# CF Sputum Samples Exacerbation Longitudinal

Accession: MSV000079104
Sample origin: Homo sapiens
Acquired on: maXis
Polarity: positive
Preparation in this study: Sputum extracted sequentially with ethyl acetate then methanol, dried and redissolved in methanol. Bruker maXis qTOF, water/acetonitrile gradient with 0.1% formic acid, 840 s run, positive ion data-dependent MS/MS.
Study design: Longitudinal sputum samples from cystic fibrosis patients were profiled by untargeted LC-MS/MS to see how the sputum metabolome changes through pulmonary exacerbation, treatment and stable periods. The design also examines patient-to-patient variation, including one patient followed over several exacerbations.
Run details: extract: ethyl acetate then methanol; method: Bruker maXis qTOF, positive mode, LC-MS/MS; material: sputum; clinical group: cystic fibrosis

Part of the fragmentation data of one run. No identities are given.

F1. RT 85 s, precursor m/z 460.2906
Product m/z	460.2903	443.2632	426.8641	395.8096	392.7194	388.2753	376.1981	369.0754	364.3914	361.2202	348.8609	344.1975	326.8905	303.8819	285.1706	274.8901	260.0975	256.1805	239.1499	226.9805	211.1555	209.1019	181.1579	141.0841	129.1001	127.0849	115.0920	115.0397
RelativeIntensity	72	36	23	26	23	24	22	23	34	64	22	53	25	27	25	24	30	41	33	26	100	25	23	21	22	37	21	23

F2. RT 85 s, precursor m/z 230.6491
Product m/z	228.1845	217.0763	212.9162	211.1601	205.0410	203.9481	200.9428	197.1275	192.9258	191.9401	188.9562	186.9339	169.1023	168.9267	166.9585	165.9930	162.0094	158.9274	157.1124	142.9857	135.9453	134.1044	118.0865	115.0943	113.0694	112.0903	106.9600	95.0617
RelativeIntensity	100	41	42	48	25	26	55	25	28	28	24	62	24	24	26	24	24	39	46	25	24	25	28	27	26	29	25	26

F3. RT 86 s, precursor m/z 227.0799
Product m/z	212.9151	200.9423	195.9144	194.1273	191.9483	182.9839	182.9379	180.9247	167.0871	166.9585	163.9072	161.9157	157.9717	157.9342	148.9321	140.9586	135.0279	134.9407	132.9362	129.1046	123.0424	121.9939	120.9534	118.9640	116.0709	115.0589	100.9282	95.0831
RelativeIntensity	43	53	44	57	54	48	92	45	47	45	61	58	44	50	58	55	43	94	46	42	54	41	73	42	100	46	53	44

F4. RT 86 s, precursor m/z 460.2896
Product m/z	460.2886	443.2663	418.2159	417.9391	397.8633	372.1175	362.2301	361.2204	356.8817	353.8129	352.8739	348.8404	332.8668	332.8437	329.3600	310.1763	301.8211	287.1367	261.0604	256.1805	240.1550	211.1538	205.1215	197.1288	155.0824	127.0885	115.0909	110.0718
RelativeIntensity	100	89	35	43	38	36	41	81	49	39	51	40	36	37	38	61	45	35	39	38	36	80	76	36	65	60	39	36

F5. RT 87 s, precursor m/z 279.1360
Product m/z	260.9231	247.0354	241.9661	237.8877	234.9378	229.9103	224.0188	213.9240	212.9301	205.9368	201.9012	200.9300	198.9612	198.9204	189.0312	180.9482	174.0789	170.9693	164.0066	150.9060	138.0791	136.0755	134.9422	129.0985	129.0662	120.0820	119.0512	101.9464
RelativeIntensity	39	34	26	30	31	25	27	27	65	29	28	29	26	35	43	37	26	28	27	28	26	100	76	31	26	28	41	26

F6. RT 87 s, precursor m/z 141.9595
Product m/z	134.9400	132.0840	130.0629	124.9706	120.0584	119.0509	117.0701	115.9701	115.0535	105.0706	101.9525
RelativeIntensity	50	32	96	48	52	38	45	52	100	51	35

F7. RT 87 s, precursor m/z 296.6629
Product m/z	294.9097	290.8927	278.1541	274.9330	271.9153	265.0866	260.1457	254.1174	252.9092	250.9894	250.0475	242.9082	235.1240	234.9439	234.9172	233.8988	230.1307	228.1003	221.9352	214.9220	197.0246	191.0918	172.9752	170.9604	167.0884	130.0847	129.1026	107.1020
RelativeIntensity	41	40	80	40	53	39	49	39	39	43	38	52	39	46	39	49	42	41	42	70	39	40	38	42	61	61	100	39

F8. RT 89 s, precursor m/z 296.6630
Product m/z	278.9087	278.1543	270.1422	269.9128	266.8978	260.7109	256.1901	249.0666	248.1221	243.1284	241.1372	235.1118	234.9027	232.9288	228.9547	226.9557	224.9021	211.1271	186.1283	183.1186	147.1138	143.1172	138.0932	130.1060	130.0856	120.0799	104.0564	97.0827
RelativeIntensity	81	79	46	48	57	47	47	46	52	45	44	46	52	62	44	64	50	48	44	100	71	84	65	48	82	46	45	46

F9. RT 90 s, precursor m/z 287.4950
Product m/z	269.9082	269.1623	268.1902	264.9186	263.9130	263.0750	255.9289	255.1113	244.9245	244.0385	239.9334	231.9366	226.9131	226.1627	224.9174	213.9182	213.8920	210.9912	209.9316	199.0720	198.9007	195.9478	194.9100	191.9594	165.9596	134.9427	112.0854	95.0889
RelativeIntensity	48	47	46	64	45	45	46	80	64	44	50	45	100	45	53	48	52	44	48	50	50	44	50	45	43	45	72	52

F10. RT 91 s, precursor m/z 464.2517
Product m/z	444.6694	407.2589	395.8452	394.8528	388.8977	373.8740	370.8868	368.8801	354.7906	352.8814	346.9991	332.8582	332.2195	329.8297	325.3666	312.8846	310.1750	306.8937	291.8979	274.8868	254.8762	252.1349	238.1180	213.1268	202.0862	162.9658	155.0813	127.0880
RelativeIntensity	32	33	31	33	51	34	52	32	32	30	37	29	32	38	47	29	100	32	36	35	31	39	36	46	33	33	91	42

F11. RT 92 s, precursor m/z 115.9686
Product m/z	115.9680	91.0590
RelativeIntensity	87	100

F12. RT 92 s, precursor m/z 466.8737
Product m/z	458.6904	419.2054	401.6833	400.2129	393.8284	392.8574	388.8982	374.1280	370.8867	359.8726	356.1602	352.8732	351.1003	349.1899	348.9407	343.9067	331.3893	330.9040	323.8427	311.1848	310.1726	299.6916	299.0786	253.1348	252.1344	245.0812	213.1229	155.0865
RelativeIntensity	19	19	19	18	18	19	49	20	100	21	19	36	20	22	21	19	20	23	19	30	41	19	18	18	24	19	30	28

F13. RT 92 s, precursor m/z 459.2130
Product m/z	450.7163	431.6967	427.3494	411.9958	407.0621	398.2087	389.8259	384.9296	376.3177	374.8559	374.2012	358.1951	357.6604	357.1901	347.4033	338.8947	336.8885	331.3459	322.1151	321.8616	311.8961	303.1330	293.9416	246.9823	229.1264	156.0738	155.0852	127.0860
RelativeIntensity	46	40	39	48	45	39	44	39	43	45	46	51	53	40	45	42	40	40	51	47	43	38	43	40	45	38	100	41

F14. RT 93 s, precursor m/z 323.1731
Product m/z	312.9409	290.0714	288.1122	274.9165	273.8945	263.9052	260.9244	248.0437	246.8728	244.0168	243.1122	242.9082	230.8619	226.0968	207.0779	201.0678	197.8944	192.9008	167.0922	166.9765	166.0899	165.1121	157.0675	154.0565	134.9397	120.0815	113.0726	110.0723
RelativeIntensity	30	31	32	37	31	32	31	31	61	30	49	32	31	29	33	35	31	31	31	31	66	32	31	30	32	100	52	38

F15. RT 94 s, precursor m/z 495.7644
Product m/z	452.8611	434.8493	434.7953	426.1366	419.2199	418.7206	418.4316	408.9435	407.2187	400.9338	382.3957	372.8972	369.9745	369.8826	364.8626	360.8593	336.0065	323.0660	305.9879	290.1392	265.7643	256.1487	256.1009	252.1314	232.9349	193.1331	155.0827	127.0852
RelativeIntensity	22	16	16	17	15	16	21	18	16	17	24	16	17	18	20	16	15	15	18	15	19	17	17	19	16	17	100	36

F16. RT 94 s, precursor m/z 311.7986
Product m/z	307.9161	303.1260	302.1220	299.9056	296.9199	294.9167	290.8991	288.9343	278.1234	277.9081	276.9128	273.8951	270.8988	269.9214	267.1032	250.9383	248.9661	248.0688	233.9323	230.9311	227.8899	209.0962	189.0504	166.0899	156.0738	147.1244	136.0724	127.0370
RelativeIntensity	41	52	47	43	43	61	45	59	45	50	39	46	48	42	42	42	42	50	47	39	57	40	50	47	44	43	100	50

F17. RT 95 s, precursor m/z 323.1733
Product m/z	312.9339	298.9051	297.9061	293.9497	290.8944	287.1570	269.9269	266.9336	262.9297	253.9397	252.8721	246.9197	243.1148	236.8860	230.9301	204.8786	185.1142	166.0893	165.0226	155.0784	143.9541	141.0628	135.9453	131.0499	130.1060	120.0804	113.0727	104.0592
RelativeIntensity	30	31	30	33	49	29	34	29	35	32	30	56	56	41	53	31	31	44	33	35	32	35	31	49	46	60	100	29

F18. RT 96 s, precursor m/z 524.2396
Product m/z	467.4226	467.0010	420.1799	358.3458	351.0817	346.9027	337.9025	322.9229	314.8414	277.1589	261.0067	256.1041	250.1684	249.1618	248.0892	233.0990	232.0648	231.0660	230.0784	213.0542	203.0661	202.0794	193.0916	185.0536	182.0859	171.0515	136.0765	133.0605
RelativeIntensity	8	8	7	13	9	8	8	7	11	15	8	10	9	39	24	9	10	23	9	10	10	9	8	8	10	10	100	28

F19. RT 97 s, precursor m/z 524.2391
Product m/z	507.2364	459.0101	440.7666	412.8567	410.1477	403.2404	392.1901	382.8434	376.1186	375.3146	359.0959	358.6548	279.0984	278.1516	251.1104	250.1666	249.1614	248.0887	231.0627	230.0803	226.1223	213.0508	212.0680	188.0634	137.0800	136.0773	133.0615	126.0564
RelativeIntensity	11	13	11	11	11	12	29	12	11	11	16	12	20	13	30	26	75	41	43	18	15	35	13	19	18	100	31	13

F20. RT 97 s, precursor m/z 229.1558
Product m/z	211.9347	209.9489	208.9322	204.9470	202.9489	200.9568	196.9241	195.9060	194.9171	185.9259	182.9866	182.9370	178.9440	173.9346	170.1028	164.9306	163.9429	160.0874	152.9494	145.9285	136.9402	134.9435	123.9692	118.9674	118.9445	116.0715	110.0739	75.9452
RelativeIntensity	37	38	49	48	37	48	37	42	42	39	43	43	45	40	36	40	37	37	38	61	41	36	42	38	36	100	39	36

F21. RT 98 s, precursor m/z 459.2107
Product m/z	457.2566	453.7424	449.1375	428.8483	402.2979	401.8150	400.1623	396.1146	381.3146	376.1517	374.8675	373.1663	370.7635	368.6855	364.1217	358.1461	355.1544	354.8619	352.8664	304.0901	296.8833	279.0701	269.1786	238.1211	232.0246	155.0820	138.1329	136.0636
RelativeIntensity	67	34	30	31	30	31	33	31	34	36	37	29	29	35	33	35	30	30	32	34	32	34	40	35	29	100	29	29

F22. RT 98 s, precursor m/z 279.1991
Product m/z	272.1815	271.1814	259.9703	259.9018	255.1477	253.1670	230.9344	227.8845	223.9295	223.1566	213.9240	211.1473	195.9144	194.9128	183.9120	179.1144	175.1196	162.9769	162.9328	157.1115	157.0600	152.9523	136.9356	134.9454	115.0867	111.0826	110.0756	101.9484
RelativeIntensity	33	54	41	32	49	32	47	48	32	34	54	53	44	100	62	32	95	35	45	32	45	47	33	51	43	37	46	47

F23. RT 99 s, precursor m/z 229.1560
Product m/z	201.9465	200.9500	197.0302	197.0040	195.9127	194.9755	194.9162	192.9395	191.9456	179.9129	176.9794	176.9185	174.9745	171.9794	171.0619	170.9630	169.9107	164.9229	155.9172	152.9543	146.9183	143.9999	140.9575	136.9426	130.1628	116.0713	109.1033	103.9658
RelativeIntensity	42	100	28	29	39	34	49	32	29	36	48	29	33	28	28	36	27	32	30	29	29	32	72	30	27	45	32	32

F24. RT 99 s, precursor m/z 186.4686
Product m/z	175.1212	170.0620	169.9678	163.9658	158.9631	157.1074	152.9516	146.9955	143.9973	142.9847	140.9578	133.9803	126.9551	126.0855	125.9827	124.9737	120.9563	116.9464	115.9703	115.0909	113.9621	112.0896	106.9631	100.9902	98.9664	97.9963	97.9592	88.9518
RelativeIntensity	27	26	29	25	28	27	34	26	26	56	42	79	55	26	24	100	31	24	56	37	39	49	25	30	34	26	52	26

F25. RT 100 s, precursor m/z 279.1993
Product m/z	272.1767	258.9497	254.1666	253.1688	237.0584	232.9349	231.9306	230.9322	230.1246	226.9613	223.1590	211.1444	210.1969	195.1101	183.1524	175.1237	170.9625	166.1161	157.1084	156.1146	147.0896	140.0788	139.0983	136.0892	134.9411	112.0883	110.0736	107.0491
RelativeIntensity	40	42	56	100	38	27	36	45	27	27	54	30	27	38	26	96	31	27	54	36	27	34	36	27	43	28	60	35

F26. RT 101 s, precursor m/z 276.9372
Product m/z	272.1756	249.9500	234.9561	230.9375	229.9375	225.1729	215.9284	213.9182	206.9204	200.9314	198.8558	180.9465	180.1147	176.1152	168.9299	165.0558	164.9319	157.1109	147.1185	140.0804	136.0715	134.9435	116.9332	116.0730	114.0896	112.0877	110.0745	94.0728
RelativeIntensity	47	49	49	72	49	46	45	45	45	51	50	49	47	46	47	51	44	46	49	72	66	71	73	46	54	100	49	51

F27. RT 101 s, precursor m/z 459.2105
Product m/z	441.2138	434.0901	427.3412	425.1758	423.6710	418.7451	410.8332	385.3084	382.1740	378.0068	376.8469	373.9356	371.3270	370.4072	368.2195	366.1830	359.8845	356.8366	354.2361	343.1469	278.6978	258.9465	247.1137	244.1352	226.1328	185.0601	155.0786	127.0869
RelativeIntensity	44	40	38	37	42	44	37	40	43	39	43	39	46	43	39	42	48	43	44	38	48	42	39	47	37	37	51	100

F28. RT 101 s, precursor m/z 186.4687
Product m/z	176.9833	174.9819	172.9700	171.1348	158.9814	158.0968	156.9615	142.9873	138.9528	135.9476	134.9785	134.9419	133.9788	127.9742	126.9697	124.9745	121.0702	116.9714	116.9323	115.9675	115.0879	114.0238	112.0826	108.9617	106.9636	100.9642	97.9587	88.9537
RelativeIntensity	35	25	27	31	25	25	40	100	44	26	27	44	98	27	23	46	27	39	56	76	24	24	63	31	41	25	54	40

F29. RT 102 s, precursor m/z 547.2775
Product m/z	530.1911	529.2404	529.2081	514.7901	513.0080	480.2892	460.1749	458.2387	457.2085	452.3530	441.7825	424.1710	413.8885	330.1458	329.1841	329.1482	267.1645	258.1123	241.1080	241.0866	224.1469	220.1012	201.1254	201.0868	197.1280	173.1304	129.0684	101.0703
RelativeIntensity	25	25	33	27	27	29	31	37	36	26	33	28	29	32	70	55	29	47	25	59	29	25	29	30	25	100	24	48

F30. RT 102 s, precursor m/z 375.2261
Product m/z	354.8878	336.8789	321.8580	319.1431	318.8653	307.9266	297.8958	292.9257	289.8986	288.8930	277.9110	259.0234	246.0636	239.1218	236.9402	230.9199	221.1387	217.0812	211.8912	202.9007	201.1223	188.1541	187.1438	182.0617	181.0606	172.0629	139.0494	96.0422
RelativeIntensity	27	27	25	23	42	28	29	24	24	24	26	26	26	26	24	30	25	37	29	29	41	27	100	36	37	40	36	25
